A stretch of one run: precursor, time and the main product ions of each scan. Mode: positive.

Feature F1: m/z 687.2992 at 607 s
masses = [631.237,575.175,387.150,331.087,198.993,519.112,687.300,213.008,239.048]
heights = [1000,892,766,325,289,187,184,45,37]

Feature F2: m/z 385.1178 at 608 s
masses = [163.061,281.052,181.072,299.063,146.093,149.045,237.080,324.327,297.048,385.122]
heights = [1000,248,174,140,110,106,48,45,38,36]

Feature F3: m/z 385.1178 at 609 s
masses = [163.056,367.220,329.204,325.152,181.033,255.196,280.993,297.182,311.190,197.089,327.061,328.253,253.234]
heights = [1000,172,118,92,85,80,68,48,41,35,34,34,33]

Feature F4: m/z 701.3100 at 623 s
masses = [645.253,701.316,387.150,617.221,589.190,561.159,673.284,331.087,198.993]
heights = [1000,609,354,302,299,243,100,52,45]

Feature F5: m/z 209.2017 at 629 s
masses = [191.112,149.125,182.158,167.160,139.179,151.133,192.221,163.164,124.083,113.040,177.167,121.114,111.119,135.120,138.122]
heights = [1000,427,338,306,175,109,109,66,62,58,54,49,45,42,36]

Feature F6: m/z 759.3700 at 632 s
masses = [701.363,505.237,741.440,699.437,506.337,374.201,665.742,683.684,742.591,702.203,674.048,698.682,691.549]
heights = [1000,269,80,78,77,71,60,50,49,40,36,35,34]

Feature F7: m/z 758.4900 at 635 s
masses = [505.201,374.217,741.601,701.382,740.553,698.425,699.381,723.414,673.211,503.058,722.397,700.158,281.033,702.479,637.839,429.057,739.334,720.060,714.461,407.181,628.340,681.773,697.390,696.072,726.379]
heights = [1000,323,234,233,190,151,121,115,112,97,85,82,79,78,63,60,50,48,44,39,39,35,35,32,30]

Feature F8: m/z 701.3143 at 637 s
masses = [645.253,561.159,387.150,589.190,617.221,701.313,198.993,331.087,505.096,673.284,533.128,401.210,312.299,313.303,133.087,311.296]
heights = [1000,728,666,554,463,332,246,198,135,90,87,83,67,57,53,40]

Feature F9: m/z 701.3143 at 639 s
masses = [645.288,683.480,684.612,589.250,641.302,401.424,646.164,387.197]
heights = [1000,247,109,59,45,38,32,30]

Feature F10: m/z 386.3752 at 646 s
masses = [369.232,368.302,331.158,341.312,255.200,326.257,351.378,327.242,197.027,340.286,181.159,297.905,344.312,298.970,294.305,282.236,219.029,131.054,328.318,237.284,312.133,206.165,143.025,134.163,348.395,371.168,146.194,296.197,350.395,133.151,137.976,339.367,195.214,329.200,357.258,258.104]
heights = [1000,696,403,172,144,126,100,96,94,84,83,82,82,79,78,71,70,69,65,65,64,62,61,61,59,58,57,57,57,57,52,52,52,51,51,49]

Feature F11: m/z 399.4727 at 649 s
masses = [115.073,213.055,199.074,146.093,267.122,296.297,143.011,123.042,209.078,376.457,181.084,147.096,299.163,300.356,195.103,142.881,109.101,183.216,139.938,242.017,98.985,127.093]
heights = [1000,468,256,256,136,74,72,68,65,57,54,54,50,46,43,42,37,36,33,33,33,32]

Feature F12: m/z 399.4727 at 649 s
masses = [358.439,299.144,311.286,381.209,376.451,115.034,199.028,255.220,353.333,339.207,382.308,343.171,359.367]
heights = [1000,532,476,194,95,81,80,76,47,40,39,35,31]

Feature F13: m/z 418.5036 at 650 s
masses = [376.457,377.460,357.441,98.975]
heights = [1000,277,95,37]

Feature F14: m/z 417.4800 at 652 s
masses = [357.441,376.457,417.483,375.451]
heights = [1000,976,535,244]

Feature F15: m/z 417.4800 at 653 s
masses = [358.415,376.396]
heights = [1000,98]

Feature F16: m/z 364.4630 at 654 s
masses = [155.062,347.201,346.207,277.248,305.246,320.253,329.157,307.172]
heights = [1000,852,380,195,177,157,148,136]

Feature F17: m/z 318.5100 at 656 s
masses = [315.667,78.927]
heights = [1000,781]

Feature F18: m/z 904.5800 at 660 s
masses = [887.648,800.620,856.618,385.390,635.496,819.520,799.674,846.478]
heights = [1000,88,82,49,44,39,33,32]

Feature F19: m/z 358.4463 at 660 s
masses = [300.159,91.104,308.777,314.357,183.202,96.884,336.030,111.987,123.993,316.331,125.964]
heights = [1000,711,710,647,644,631,621,602,583,575,570]

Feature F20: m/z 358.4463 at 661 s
masses = [341.261,340.295,323.243,303.011,281.206,295.285,271.165,300.159,270.195,197.135,192.844,298.210,299.201,322.159,183.217,301.159,227.180,256.236,211.156,263.188,226.129,312.274,137.073,313.307,255.140,317.211,342.043]
heights = [1000,328,203,158,119,97,94,86,86,80,79,79,78,74,72,68,68,54,53,50,49,48,46,46,46,46,45]

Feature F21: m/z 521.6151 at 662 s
masses = [221.129,502.979,222.147]
heights = [1000,374,36]

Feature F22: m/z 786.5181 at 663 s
masses = [768.546,769.611,568.188,728.648,701.169,467.163,636.535,709.416,741.427,501.526,311.368,350.372,502.335,751.627,702.256,723.819,688.227,629.558,643.398,345.048,696.628,710.572,468.362,704.991,727.380,748.122,656.407,721.430,726.594,480.444,754.492,627.846,611.520,559.521,742.419,596.457]
heights = [1000,881,691,642,522,384,343,314,306,291,273,253,242,206,194,193,188,183,177,174,160,160,152,151,141,137,136,130,129,126,120,117,116,114,113,112]

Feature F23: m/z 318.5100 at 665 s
masses = [111.143,157.119,169.204,301.270,203.183,79.044]
heights = [1000,180,156,107,93,92]

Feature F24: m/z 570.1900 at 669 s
masses = [521.054,553.385,373.079,552.452,371.163,372.138,512.323,551.519,535.377]
heights = [1000,490,188,134,130,56,53,47,34]

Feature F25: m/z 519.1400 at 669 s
masses = [221.141,459.143,281.050,107.049,179.107,299.062,477.154,149.045,234.988,225.057,404.031,190.787,145.995]
heights = [1000,493,331,312,258,238,235,218,198,172,168,167,129]

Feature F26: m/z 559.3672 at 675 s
masses = [541.387,542.460,499.175,501.107,515.138,503.216,523.341,255.270,371.213,473.012,550.374,239.122,429.416,422.808,461.295,474.190,427.291,269.090,241.064,181.129,397.192,285.124,309.281,485.289,225.141,551.028,487.190,137.064,527.435,443.230,524.348,373.272,488.210,321.381,528.426,477.667]
heights = [1000,480,317,293,216,203,172,148,121,111,108,104,95,94,88,88,85,83,79,78,76,75,70,69,68,67,66,62,60,59,59,56,54,53,51,51]

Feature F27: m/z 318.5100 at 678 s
masses = [301.264,300.308,156.959,233.167,259.104,258.211,169.188,97.114,271.309,274.852,203.117,222.020,309.013,179.084]
heights = [1000,536,427,265,218,191,188,180,160,148,142,106,104,90]

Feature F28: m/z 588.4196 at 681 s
masses = [571.374,570.569,528.106,501.286,553.314,530.385,569.535,503.320,529.210,439.242,544.270,525.292,504.148,531.408,231.166,545.564,550.002,568.889,499.488,397.387,385.280,269.189,410.803,511.384,572.573,341.080,429.140,472.351,191.180,432.285,458.259,415.419,180.201,552.366,507.231,506.554]
heights = [1000,619,599,445,378,345,319,308,220,201,185,181,180,141,132,129,122,122,121,119,113,104,102,102,102,98,97,96,92,90,87,83,81,80,79,76]

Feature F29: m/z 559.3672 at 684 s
masses = [503.222,559.372,541.326,542.292,504.245,497.145,501.389,523.268]
heights = [1000,286,191,106,54,47,40,30]

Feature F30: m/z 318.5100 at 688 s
masses = [111.142,301.240,157.090,243.171,234.815,231.151,115.027,259.043,101.092,230.279,258.188,169.159,309.688,260.098,226.214,214.116,165.215,237.156]
heights = [1000,571,496,317,292,251,246,243,241,184,181,152,143,131,119,116,116,114]

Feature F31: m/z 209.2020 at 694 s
masses = [191.095,149.037,167.101,139.171,152.149,192.061,151.085,181.159,166.193,177.109,135.165,165.189]
heights = [1000,502,411,166,155,99,81,73,57,41,41,34]

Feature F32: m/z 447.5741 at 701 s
masses = [147.099,148.103,104.071,128.082,105.077]
heights = [1000,99,91,77,32]

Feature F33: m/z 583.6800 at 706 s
masses = [525.452,565.387,523.195,547.220,566.340,219.232,495.344,524.335,539.090,499.158,453.265,509.284,498.121,425.156,551.398,469.205,439.481,351.029,463.200,455.320,553.427,311.072,157.058,567.460,293.087,481.259,353.178,319.365,381.368,479.191,493.518,395.205,451.384,435.245,521.120,397.252]
heights = [1000,904,762,548,514,423,360,359,309,298,271,240,235,235,206,204,170,152,138,138,136,136,133,126,124,123,121,110,107,106,105,100,99,99,96,93]

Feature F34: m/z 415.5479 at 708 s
masses = [115.034]
heights = [1000]

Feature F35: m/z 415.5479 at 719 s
masses = [115.042]
heights = [1000]

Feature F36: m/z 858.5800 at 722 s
masses = [781.551,840.516,773.270,721.681,841.474,799.440,814.947,798.495,800.706,708.389,795.332,814.016,793.203,757.677,850.304,774.074,820.445,712.637,822.331,769.758,746.157,498.211,760.191,823.500,474.283,585.538,796.173,797.602,709.189,541.625,816.047,843.721,801.511,527.375,826.424,624.265]
heights = [1000,886,864,562,532,509,295,266,262,230,227,227,226,205,198,196,193,181,176,175,170,160,158,154,151,147,141,140,139,136,130,129,128,126,121,120]

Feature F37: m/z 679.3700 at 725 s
masses = [662.531,661.357,619.439,549.141,591.266,621.486,594.283,618.660,620.801,559.306,291.262,647.316,483.163,597.508,623.376,535.506,608.043,653.788,643.673,404.399,581.298,375.244,635.495,433.279,489.100,367.194,594.965,491.265]
heights = [1000,425,159,90,87,78,66,65,55,50,49,41,41,41,40,39,39,36,35,35,33,33,33,32,32,32,31,30]

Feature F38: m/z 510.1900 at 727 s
masses = [237.080,239.077,238.081]
heights = [1000,800,335]

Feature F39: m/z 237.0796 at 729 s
masses = [219.174,104.084,177.130,191.196,179.129,195.198,123.123,152.189,163.206,201.177,138.167,172.177,157.185,105.145,205.169,209.202,121.145,139.157]
heights = [1000,370,278,247,219,161,100,87,84,79,77,70,60,59,59,51,47,34]

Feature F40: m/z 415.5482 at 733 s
masses = [115.034,397.211,398.283,357.264]
heights = [1000,73,43,31]

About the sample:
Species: Homo sapiens
Instrument: LTQ Velos ETD
Material: cerebrospinal fluid
Clinical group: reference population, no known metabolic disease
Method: LC-MS/MS lipidomics, positive mode
Title: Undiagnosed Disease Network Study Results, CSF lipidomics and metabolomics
